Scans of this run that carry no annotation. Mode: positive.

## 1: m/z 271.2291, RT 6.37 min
186.223	100
188.126	32
95.088	26
99.120	19
189.119	16
269.205	16
187.222	16
230.086	13
125.096	12
184.200	12

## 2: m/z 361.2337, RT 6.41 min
361.238	100
158.962	21
90.976	17
249.111	8
169.086	5
301.162	5
323.240	5
232.111	5
359.239	5
252.139	4

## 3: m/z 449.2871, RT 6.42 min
449.288	100
128.954	12
142.063	4
233.117	4
296.935	4
447.154	3
167.056	3
198.933	3
184.881	3
323.111	3

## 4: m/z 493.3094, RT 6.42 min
493.315	100
95.046	6
357.151	6
250.930	5
98.034	5
421.231	5
306.068	5
237.012	5
491.297	4
110.031	4

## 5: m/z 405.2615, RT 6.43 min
405.262	100
293.132	6
292.134	3
155.069	3
171.062	3
320.098	3
200.962	2
142.060	2
347.252	2
127.039	2

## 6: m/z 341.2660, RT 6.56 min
341.264	100
153.126	14
259.090	11
167.112	11
270.964	11
139.108	10
194.108	10
285.234	9
96.087	9
135.116	8

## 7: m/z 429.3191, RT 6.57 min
429.321	100
158.965	42
90.976	33
226.954	11
261.129	7
128.955	6
132.983	5
159.966	5
223.097	4
230.245	3

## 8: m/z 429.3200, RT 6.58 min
429.321	100
90.977	46
226.953	16
158.964	15
123.043	9
355.871	8
375.067	8
369.229	7
184.885	7
159.972	6

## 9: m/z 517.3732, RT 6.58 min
517.372	100
128.955	22
515.377	19
514.363	8
181.118	7
303.255	7
414.197	7
514.522	7
109.067	7
311.870	6

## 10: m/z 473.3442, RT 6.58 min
473.343	100
200.953	42
90.980	9
339.209	7
211.043	6
224.922	6
201.954	6
336.921	6
202.900	5
471.261	5

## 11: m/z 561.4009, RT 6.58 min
561.404	100
128.954	24
158.967	17
157.003	12
177.093	12
193.084	12
310.918	11
405.271	10
319.099	10
110.060	10

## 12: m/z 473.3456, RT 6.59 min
473.347	100
200.950	24
303.228	9
299.162	9
128.958	9
269.136	9
213.005	8
427.087	8
163.111	7
132.965	6

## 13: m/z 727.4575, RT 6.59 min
727.460	100
226.953	25
320.866	15
694.952	12
388.849	12
158.967	11
134.021	11
611.462	10
222.041	10
80.946	10

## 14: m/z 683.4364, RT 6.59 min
683.436	100
355.267	16
200.955	14
465.764	10
279.109	9
147.039	9
279.168	9
681.030	9
420.810	8
681.078	8

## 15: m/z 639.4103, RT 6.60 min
639.407	100
294.813	7
158.967	7
341.276	6
164.925	6
355.079	6
231.096	6
371.246	6
636.395	6
242.936	5

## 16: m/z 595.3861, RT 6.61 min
595.386	100
200.950	17
184.888	15
592.564	13
577.132	11
320.868	10
184.001	9
252.881	9
593.367	9
287.162	8

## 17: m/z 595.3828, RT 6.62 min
595.383	100
252.883	19
592.412	11
320.871	9
159.963	9
409.110	8
523.281	8
593.422	8
315.189	7
562.871	7

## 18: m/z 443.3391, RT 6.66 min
443.334	100
441.319	10
184.889	8
172.979	8
128.954	7
164.919	7
377.307	7
377.250	6
426.215	6
259.067	6

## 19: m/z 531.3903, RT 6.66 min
184.888	100
529.391	60
190.967	41
445.303	41
128.956	38
214.999	36
229.020	36
529.817	36
346.797	35
373.099	35

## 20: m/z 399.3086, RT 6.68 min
399.308	100
184.888	3
128.954	3
283.266	3
179.979	2
284.872	2
343.264	2
119.047	2
229.946	2
380.317	1

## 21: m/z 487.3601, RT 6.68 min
487.358	100
283.265	11
158.967	8
311.297	7
200.202	6
484.482	6
228.230	5
485.477	4
184.890	4
256.235	4

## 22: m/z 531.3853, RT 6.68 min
531.389	100
200.953	6
292.872	4
224.751	4
363.858	4
453.243	4
131.070	4
358.837	3
395.034	3
128.957	3

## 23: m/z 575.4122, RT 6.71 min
575.411	100
184.889	12
459.348	7
269.993	6
372.159	5
232.898	5
226.888	5
324.842	5
232.960	4
80.949	4

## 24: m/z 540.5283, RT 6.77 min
200.951	100
256.264	69
311.294	31
283.271	18
231.095	13
147.084	12
284.290	11
538.531	11
404.915	11
309.277	10

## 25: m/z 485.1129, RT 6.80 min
485.116	100
256.262	98
482.457	96
283.262	90
255.238	88
228.235	75
228.042	59
457.020	52
328.088	51
423.423	51

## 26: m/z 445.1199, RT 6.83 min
443.334	100
377.250	9
345.311	8
128.956	8
222.952	7
226.128	6
281.134	6
361.133	6
341.017	6
431.197	6

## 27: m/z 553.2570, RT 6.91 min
553.258	100
550.630	33
551.627	26
551.343	11
216.927	10
419.189	9
158.961	9
200.954	6
279.242	5
420.183	5

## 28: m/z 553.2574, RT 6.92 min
553.255	100
550.630	37
551.635	9
158.964	9
420.206	7
90.976	5
551.354	5
226.959	4
491.237	4
311.294	3

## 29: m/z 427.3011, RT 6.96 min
427.301	100
90.976	88
158.964	45
226.950	22
425.295	21
167.105	13
184.887	10
165.163	7
410.255	6
311.299	6

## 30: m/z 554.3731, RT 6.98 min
554.376	100
226.950	57
216.928	18
551.626	17
288.149	14
323.150	13
129.054	12
518.817	12
321.179	12
419.247	11

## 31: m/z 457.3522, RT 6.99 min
457.348	100
184.896	23
158.965	10
257.266	9
202.898	8
255.058	7
228.232	6
78.975	6
148.063	5
455.330	5

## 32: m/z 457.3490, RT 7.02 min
457.351	100
184.888	14
315.156	10
252.877	9
256.721	7
128.954	7
455.261	5
212.171	4
164.937	4
256.176	4

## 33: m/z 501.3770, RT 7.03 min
501.379	100
90.978	45
158.966	37
226.955	25
436.233	11
252.877	11
435.236	10
184.893	8
453.243	4
321.874	4

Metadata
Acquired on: maXis
Sample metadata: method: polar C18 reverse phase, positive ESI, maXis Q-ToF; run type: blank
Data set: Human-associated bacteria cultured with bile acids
